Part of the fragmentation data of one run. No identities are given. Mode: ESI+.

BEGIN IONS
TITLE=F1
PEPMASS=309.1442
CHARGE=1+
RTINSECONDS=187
160.076 10
162.091 11
177.103 8
202.123 14
218.118 7
219.150 5
230.118 19
231.115 7
247.144 28
248.128 10
263.139 11
265.155 53
273.122 7
277.118 17
291.133 30
291.171 5
292.116 9
309.145 100
END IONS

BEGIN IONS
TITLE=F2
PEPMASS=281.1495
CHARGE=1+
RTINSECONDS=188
99.044 2
119.086 2
124.076 2
147.081 2
175.125 2
189.103 14
192.101 2
203.119 5
218.118 2
221.130 3
231.113 4
235.145 5
236.128 2
249.123 9
263.109 4
263.139 55
264.123 5
281.150 100
END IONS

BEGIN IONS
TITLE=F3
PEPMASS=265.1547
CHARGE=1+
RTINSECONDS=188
124.076 3
162.091 2
176.107 2
201.140 2
203.155 2
205.098 2
206.081 2
219.114 2
219.150 9
220.097 3
220.133 2
229.134 5
233.094 3
233.128 4
247.111 7
247.144 44
248.129 2
265.156 100
END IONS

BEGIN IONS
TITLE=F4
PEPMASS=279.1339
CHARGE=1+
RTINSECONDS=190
124.076 4
147.092 35
149.023 5
176.107 3
202.123 3
219.116 4
229.097 3
233.131 7
234.112 5
235.144 4
243.113 5
247.108 10
247.144 4
261.124 33
261.160 5
262.107 6
262.142 3
279.135 100
END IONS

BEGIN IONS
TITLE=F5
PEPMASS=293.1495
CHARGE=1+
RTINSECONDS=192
122.060 1
130.086 3
136.076 3
206.105 13
217.097 2
220.121 2
231.149 2
233.130 2
243.112 2
247.107 1
247.146 3
248.128 2
249.160 1
261.124 5
275.104 3
275.139 13
276.123 3
293.150 100
END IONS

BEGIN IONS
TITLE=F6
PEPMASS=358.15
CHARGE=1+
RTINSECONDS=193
173.096 19
189.091 21
205.086 16
217.086 21
231.101 30
259.097 34
259.132 16
277.107 56
287.092 20
295.118 49
305.102 63
305.138 29
323.075 21
323.113 100
323.149 23
326.123 16
340.136 17
341.124 80
END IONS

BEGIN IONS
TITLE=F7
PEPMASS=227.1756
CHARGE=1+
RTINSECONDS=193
83.086 4
100.112 100
153.055 5
195.065 4
209.165 31
227.176 51
END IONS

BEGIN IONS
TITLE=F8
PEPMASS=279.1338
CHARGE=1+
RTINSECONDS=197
147.092 100
203.118 2
229.097 3
247.108 6
261.124 5
279.134 24
END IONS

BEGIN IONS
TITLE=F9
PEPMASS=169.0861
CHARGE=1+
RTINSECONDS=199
81.070 5
83.049 4
95.049 7
97.028 6
109.029 4
109.065 21
111.044 100
123.081 12
137.023 2
141.055 4
141.091 2
151.075 9
169.086 65
END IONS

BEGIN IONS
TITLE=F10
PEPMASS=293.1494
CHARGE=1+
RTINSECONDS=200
85.029 2
124.076 2
130.086 7
136.076 4
138.091 2
158.060 3
161.108 3
233.130 3
243.113 3
247.146 3
248.128 5
249.159 2
257.129 4
261.124 8
275.104 4
275.139 20
276.124 3
293.151 100
END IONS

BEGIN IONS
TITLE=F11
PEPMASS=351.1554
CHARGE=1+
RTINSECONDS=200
85.029 4
145.050 7
164.070 3
214.070 4
273.122 5
275.138 4
287.134 4
291.133 6
301.118 8
305.147 4
307.165 4
315.130 4
319.128 14
333.105 5
333.144 25
333.182 3
334.124 5
351.156 100
END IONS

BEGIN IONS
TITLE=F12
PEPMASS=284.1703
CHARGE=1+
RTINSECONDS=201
89.060 18
117.055 100
133.086 15
161.081 6
267.144 19
END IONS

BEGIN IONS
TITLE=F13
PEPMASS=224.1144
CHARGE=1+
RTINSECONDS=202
140.082 1
150.091 1
164.070 1
164.107 4
166.050 1
168.077 1
178.084 1
178.122 1
178.159 1
180.066 1
192.102 7
194.067 3
206.082 1
206.100 1
206.117 2
208.083 2
209.091 22
224.114 100
END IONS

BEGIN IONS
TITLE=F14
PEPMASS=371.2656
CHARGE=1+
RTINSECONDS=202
83.086 2
100.076 6
100.112 15
111.044 10
112.076 2
128.071 19
140.071 6
182.154 25
209.165 10
210.149 100
227.176 22
228.160 6
244.202 19
336.228 8
337.212 31
353.255 2
354.239 36
371.265 21
END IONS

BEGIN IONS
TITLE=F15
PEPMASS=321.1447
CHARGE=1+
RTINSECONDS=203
124.076 3
187.111 3
229.097 3
243.116 5
245.128 3
257.091 3
258.112 2
261.124 9
271.108 14
275.137 6
277.155 5
289.118 28
289.155 3
303.096 4
303.133 21
303.170 5
304.119 4
321.145 100
END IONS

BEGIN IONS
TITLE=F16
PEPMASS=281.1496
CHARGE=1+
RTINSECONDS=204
105.070 2
124.076 2
147.081 2
147.092 5
161.096 2
165.102 5
189.090 2
221.131 3
235.147 3
236.128 4
245.128 4
249.092 5
249.124 8
249.160 2
263.106 2
263.139 12
264.124 6
281.149 100
END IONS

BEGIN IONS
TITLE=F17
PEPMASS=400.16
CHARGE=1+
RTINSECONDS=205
87.044 30
99.044 30
111.044 32
127.039 38
155.034 41
173.045 33
187.060 28
259.097 24
273.112 30
301.107 45
305.102 27
319.118 61
337.128 38
347.113 68
347.149 27
365.124 100
383.134 74
400.159 48
END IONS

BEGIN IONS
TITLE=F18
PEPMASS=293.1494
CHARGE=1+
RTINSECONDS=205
139.039 2
150.091 2
162.091 2
229.135 4
230.118 2
233.129 6
234.113 2
243.113 2
247.144 6
248.128 3
249.160 2
257.130 2
258.113 3
261.124 7
275.106 2
275.139 49
276.122 5
293.150 100
END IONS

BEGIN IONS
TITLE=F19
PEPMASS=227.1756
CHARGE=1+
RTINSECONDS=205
83.086 4
100.112 100
209.165 29
227.175 43
END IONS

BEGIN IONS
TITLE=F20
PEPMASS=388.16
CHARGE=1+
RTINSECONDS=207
200.092 23
215.107 21
247.096 29
261.111 30
275.091 27
289.107 40
293.101 26
307.081 28
307.117 54
317.102 33
325.091 24
325.128 50
335.112 79
335.149 26
353.086 32
353.123 100
353.160 21
371.134 49
END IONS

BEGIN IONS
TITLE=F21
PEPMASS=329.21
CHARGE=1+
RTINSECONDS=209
84.081 3
85.089 3
93.070 3
98.097 2
107.086 3
133.101 2
196.170 100
241.191 6
297.180 58
END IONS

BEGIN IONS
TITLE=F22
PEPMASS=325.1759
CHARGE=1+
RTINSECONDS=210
124.076 10
127.039 4
173.096 3
179.118 35
215.122 5
251.139 3
263.175 33
265.118 4
275.139 3
279.133 5
280.118 4
289.154 17
293.113 10
293.150 6
307.128 13
307.165 16
308.113 7
325.177 100
END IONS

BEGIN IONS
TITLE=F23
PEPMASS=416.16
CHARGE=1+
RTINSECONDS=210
243.102 27
271.097 26
275.091 29
289.107 35
303.086 27
307.117 34
317.102 54
317.139 39
321.097 32
335.112 85
345.100 31
345.133 36
353.122 63
363.107 68
363.145 59
381.118 100
381.156 47
399.125 50
END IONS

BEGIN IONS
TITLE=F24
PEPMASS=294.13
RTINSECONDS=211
127.039 2
138.128 10
188.107 3
202.122 4
216.102 5
220.134 2
230.118 20
234.112 3
234.150 2
234.185 2
236.165 3
244.096 3
248.127 11
258.111 5
262.106 9
276.122 100
276.195 4
294.133 75
END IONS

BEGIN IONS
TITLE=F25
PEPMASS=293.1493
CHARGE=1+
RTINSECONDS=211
85.029 11
87.044 3
97.028 2
99.044 3
117.055 6
127.039 12
169.050 5
233.130 5
243.113 2
247.145 11
248.129 2
249.160 2
257.128 2
261.123 8
275.103 2
275.139 37
276.123 3
293.150 100
END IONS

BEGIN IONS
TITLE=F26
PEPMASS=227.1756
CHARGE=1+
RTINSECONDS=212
83.086 5
100.112 100
121.065 2
149.060 3
167.070 3
177.055 2
209.165 32
227.175 44
END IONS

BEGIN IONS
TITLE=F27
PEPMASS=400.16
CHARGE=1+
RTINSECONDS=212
111.044 23
227.106 17
255.100 22
259.096 21
273.112 23
287.091 18
291.123 19
301.107 35
301.142 16
305.102 20
319.118 59
329.102 24
337.129 45
347.112 58
347.150 26
365.124 100
383.133 52
400.166 44
END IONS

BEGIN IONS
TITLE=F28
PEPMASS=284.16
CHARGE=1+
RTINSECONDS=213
110.071 2
126.103 2
138.066 2
156.077 4
170.092 10
204.150 2
210.149 2
222.161 3
224.103 2
224.129 2
224.164 2
240.135 2
240.172 3
248.141 6
252.133 2
266.103 2
266.150 26
284.160 100
END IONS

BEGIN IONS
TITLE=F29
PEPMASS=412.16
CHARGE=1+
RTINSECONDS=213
285.112 27
303.124 22
313.106 37
313.143 22
317.102 21
331.117 62
334.125 23
341.101 27
341.139 22
349.128 57
359.111 57
359.147 33
376.142 22
377.122 99
377.161 33
380.132 23
394.151 30
395.134 100
END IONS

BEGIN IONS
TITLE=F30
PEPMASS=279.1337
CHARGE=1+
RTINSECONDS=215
105.070 3
124.076 6
149.023 5
173.096 3
188.107 5
202.124 3
219.114 3
229.097 5
233.131 5
234.112 4
243.113 3
247.108 12
247.144 12
261.124 36
261.160 8
262.107 4
262.143 4
279.134 100
END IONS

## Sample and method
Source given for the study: environmental samples
MS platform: Q Exactive
This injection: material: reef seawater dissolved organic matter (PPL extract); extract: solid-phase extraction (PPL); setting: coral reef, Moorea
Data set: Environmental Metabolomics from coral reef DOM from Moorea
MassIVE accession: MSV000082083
